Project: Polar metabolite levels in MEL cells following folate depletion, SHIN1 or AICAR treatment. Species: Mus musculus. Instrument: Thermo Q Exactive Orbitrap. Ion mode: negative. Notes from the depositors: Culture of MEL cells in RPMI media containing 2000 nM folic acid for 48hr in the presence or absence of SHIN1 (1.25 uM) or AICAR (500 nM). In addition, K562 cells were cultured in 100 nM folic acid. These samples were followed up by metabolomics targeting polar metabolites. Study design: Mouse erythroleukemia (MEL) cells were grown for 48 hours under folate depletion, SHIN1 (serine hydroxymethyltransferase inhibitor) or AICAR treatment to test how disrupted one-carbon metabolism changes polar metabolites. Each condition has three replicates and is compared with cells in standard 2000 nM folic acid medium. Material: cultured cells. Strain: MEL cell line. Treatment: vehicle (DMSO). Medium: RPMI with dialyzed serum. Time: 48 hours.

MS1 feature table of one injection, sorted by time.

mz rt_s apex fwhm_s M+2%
289.056 243 2.3e5 39 -
413.083 243 2.0e5 33 -
255.062 243 1.9e5 47 -
261.061 243 1.1e5 54 -
211.072 243 8.4e4 57 -
243.050 243 8.4e4 36 -
314.051 244 7.1e5 30 -
115.040 244 3.2e5 34 -
351.057 244 2.4e5 33 -
294.993 244 1.1e5 29 -
404.064 244 7.3e4 10 -
287.004 246 8.9e5 30 -
100.040 246 6.2e5 44 -
347.081 246 3.3e5 37 -
155.082 246 2.8e5 23 -
318.083 246 2.4e5 51 -
351.093 246 2.0e5 60 -
222.050 246 8.6e4 53 -
155.071 246 8.4e4 13 -
116.051 246 7.4e4 54 -
167.057 246 6.5e4 29 -
236.004 247 1.2e5 41 -
172.958 249 8.9e5 6 -
274.056 249 2.9e5 66 -
210.001 249 1.8e5 31 -
240.012 249 1.0e5 61 -
400.072 249 7.8e4 29 -
232.046 250 4.0e5 46 -
289.067 250 2.8e5 29 -
177.040 250 2.2e5 50 -
331.030 252 4.8e5 24 -
110.036 252 4.6e5 14 -
429.078 252 4.1e5 29 -
103.000 252 2.7e5 10 -
438.105 252 1.8e5 16 -
327.083 252 1.3e5 47 -
315.055 252 1.3e5 30 -
394.063 252 1.1e5 33 -
103.040 252 8.8e4 43 -
348.057 252 8.0e4 56 -
183.085 252 7.4e4 10 -
271.057 253 6.6e5 26 -
105.008 253 4.6e5 9 -
286.056 253 3.5e5 34 -
408.083 253 2.6e5 16 -
157.014 253 2.6e5 13 -
351.073 253 2.5e5 13 -
301.020 253 2.0e5 27 -
184.061 253 1.9e5 16 -
212.104 253 1.0e5 27 -
373.089 253 9.8e4 46 -
218.067 253 9.1e4 36 -
369.057 253 7.4e4 40 -
352.061 253 6.8e4 16 -
283.029 253 6.8e4 10 -
409.079 254 9.6e5 16 -
408.095 254 3.4e5 16 -
269.041 254 1.3e5 20 -
378.072 254 9.7e4 9 -
367.069 254 8.8e4 10 -
103.048 254 6.6e4 9 -
225.051 256 9.4e5 16 -
185.020 256 7.2e5 29 -
214.083 256 3.7e5 26 -
300.036 256 2.6e5 24 -
159.041 256 2.6e5 16 -
260.041 256 1.7e5 39 -
507.112 256 1.6e5 19 -
511.105 256 1.5e5 16 -
103.999 256 1.3e5 73 -
367.105 256 1.2e5 11 -
288.007 256 1.1e5 26 -
247.045 256 8.6e4 31 -
346.041 256 7.7e4 27 -
147.030 257 8.4e5 19 -
195.041 257 4.2e5 20 -
251.067 257 2.9e5 30 -
229.035 257 2.6e5 28 -
270.025 257 2.2e5 37 -
201.040 257 2.2e5 24 -
224.043 257 2.1e5 16 -
343.078 257 1.2e5 51 -
165.030 257 1.1e5 14 -
263.040 257 8.5e4 23 -
477.116 257 7.5e4 10 -
344.098 257 7.1e4 30 -
229.046 257 6.7e4 44 -
425.057 259 9.3e5 10 -
115.003 259 9.2e5 18 -
185.056 259 9.0e5 6 -
212.020 259 8.3e5 6 -
283.057 259 8.2e5 6 -
113.035 259 6.9e5 31 -
153.030 259 6.4e5 16 -
365.089 259 6.0e5 7 -
377.053 259 5.9e5 6 -
259.045 259 5.7e5 6 -
178.051 259 5.1e5 38 -
159.030 259 5.0e5 28 -
379.068 259 4.9e5 10 -
